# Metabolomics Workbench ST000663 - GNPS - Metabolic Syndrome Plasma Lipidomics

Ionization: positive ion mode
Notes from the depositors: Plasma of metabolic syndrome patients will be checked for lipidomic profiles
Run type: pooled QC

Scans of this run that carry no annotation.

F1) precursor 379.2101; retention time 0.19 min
above 30% of base peak: 214.9537
10-30%: 149.0225, 172.9432, 232.9654, 256.9614, 258.9472, 258.9630, 275.0117
below 10%: 154.9326, 274.9743

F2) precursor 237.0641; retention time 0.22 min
above 30% of base peak: 98.9698, 158.9866
10-30%: 116.9614, 159.0242, 176.9957, 195.0221, 219.0424
below 10%: 116.9795, 177.0348, 219.0043

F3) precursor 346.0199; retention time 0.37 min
above 30% of base peak: 284.0038, 302.0128
10-30%: 115.1164, 196.0292, 214.0378, 240.0149, 241.9953, 258.0245, 285.9811, 327.9901

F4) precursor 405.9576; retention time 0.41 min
above 30% of base peak: 346.0186, 405.9592
10-30%: 302.0288
below 10%: 196.0413, 240.0265, 242.0147, 284.0226, 307.8871, 361.9523

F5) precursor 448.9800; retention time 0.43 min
above 30% of base peak: 202.9704, 284.9750
10-30%: 112.8960, 120.9646, 186.9886, 269.0066, 292.8659
below 10%: 114.8900, 136.9449, 412.9504

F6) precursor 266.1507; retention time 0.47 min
above 30% of base peak: 115.0733, 143.0899, 151.1129, 152.1025, 249.1431, 249.1854
10-30%: 101.0563, 203.9418, 231.1375

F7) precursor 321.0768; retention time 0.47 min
above 30% of base peak: 321.0756
10-30%: 176.8760
below 10%: 129.0697, 136.9426, 138.9367, 147.0471, 160.9070, 177.0126, 238.9405, 276.9044

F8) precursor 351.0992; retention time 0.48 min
above 30% of base peak: 351.1003
below 10%: 215.0483, 252.9164, 291.1554, 307.0251, 317.0531

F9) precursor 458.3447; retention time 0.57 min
above 30% of base peak: 458.3447
10-30%: 440.2242
below 10%: 297.2336, 315.2537, 353.2705, 421.9085, 423.1284, 423.2291, 423.2792, 441.2641

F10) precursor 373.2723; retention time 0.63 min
above 30% of base peak: 119.0505, 271.9397, 355.2642, 356.1197, 373.2686
10-30%: 165.0734, 237.1132, 245.2256, 343.0831, 356.1020

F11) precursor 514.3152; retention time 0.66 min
above 30% of base peak: 514.3130
10-30%: 100.1141, 415.2122
below 10%: 83.0880, 119.0860, 135.0791, 147.0704, 281.1354, 281.1437, 454.1660

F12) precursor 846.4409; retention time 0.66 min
above 30% of base peak: 415.2117, 432.2381
10-30%: 119.0861, 846.4411
below 10%: 135.0804, 281.1382

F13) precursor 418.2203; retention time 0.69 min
above 30% of base peak: 119.0869, 120.0898, 121.0942, 418.2167
10-30%: 119.0490, 135.0758, 136.0855, 267.1408
below 10%: 92.0612

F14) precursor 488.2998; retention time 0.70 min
above 30% of base peak: 74.0989, 488.3000
10-30%: 415.2181
below 10%: 109.1031, 119.0862, 149.0253, 407.9909

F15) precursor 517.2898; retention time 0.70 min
above 30% of base peak: 102.1291
10-30%: 103.0879, 103.1330, 415.2130
below 10%: 457.1340, 517.2822

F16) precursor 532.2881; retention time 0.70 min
above 30% of base peak: 118.0874, 532.2924
10-30%: 118.1212
below 10%: 58.0706, 100.0743, 116.1439, 118.0476, 431.2543

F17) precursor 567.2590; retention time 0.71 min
above 30% of base peak: 539.2561, 567.2630
10-30%: 255.1520, 505.1744, 539.2805
below 10%: 383.9649, 521.2383, 521.2802

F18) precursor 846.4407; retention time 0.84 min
above 30% of base peak: 415.2119
10-30%: 432.2380, 846.4418
below 10%: 119.0859, 281.1385

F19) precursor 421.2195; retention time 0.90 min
above 30% of base peak: 421.2188
10-30%: 153.0730, 256.9995, 287.1463
below 10%: 198.9561, 214.9569, 240.9846, 275.0111, 300.9971, 301.0512

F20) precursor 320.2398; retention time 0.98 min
above 30% of base peak: 111.1172, 129.1265, 199.1694, 320.2444
10-30%: 69.0712, 215.1644, 303.2181
below 10%: 98.9755, 158.9939, 159.0334

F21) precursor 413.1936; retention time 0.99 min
above 30% of base peak: 133.0646, 353.0348
10-30%: 263.1241, 279.1178
below 10%: 105.0703, 232.9831, 233.0639, 261.1066, 279.1391, 293.0024

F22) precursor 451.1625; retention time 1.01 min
above 30% of base peak: 377.0888, 395.1071, 434.1781, 451.1617
10-30%: 119.0859, 120.0901, 331.1307
below 10%: 165.0297, 266.9901, 433.1580

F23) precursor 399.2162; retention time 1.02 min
above 30% of base peak: 119.0847, 199.0725, 235.1429, 299.1625, 338.9670
10-30%: 175.0529, 198.9917, 214.9508, 256.9701, 274.9864

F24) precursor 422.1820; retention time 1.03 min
above 30% of base peak: 349.0979, 405.1600
10-30%: 214.9576, 293.0341, 405.1387
below 10%: 175.0187

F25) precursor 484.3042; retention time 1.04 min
above 30% of base peak: 88.1132, 484.3047
10-30%: 467.2413
below 10%: 100.1093, 257.9575

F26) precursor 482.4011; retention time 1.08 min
above 30% of base peak: 283.1761, 482.4014
10-30%: 177.1186, 275.0085, 283.0562, 387.3355
below 10%: 89.0614, 133.0875, 207.0319, 299.0757

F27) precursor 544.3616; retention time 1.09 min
above 30% of base peak: 88.1129, 544.3586
below 10%: 111.0560, 167.9930, 185.0683, 224.0226, 439.2486, 439.9248

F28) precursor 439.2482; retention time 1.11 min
above 30% of base peak: 119.0874, 214.9542, 256.9623, 258.9543, 274.9787
10-30%: 230.9048, 256.9969, 261.1084, 318.9706, 378.9796

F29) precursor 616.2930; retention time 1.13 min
above 30% of base peak: 616.2856
10-30%: 556.2841
below 10%: 104.1045, 317.1762, 437.1785, 441.1713, 453.1757, 500.2333, 500.2512, 556.2632

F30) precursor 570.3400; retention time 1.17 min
above 30% of base peak: 184.0737, 570.3378
10-30%: 299.1151
below 10%: 104.1055, 222.0854, 368.1879, 383.2066, 383.2239, 412.2063, 500.1217
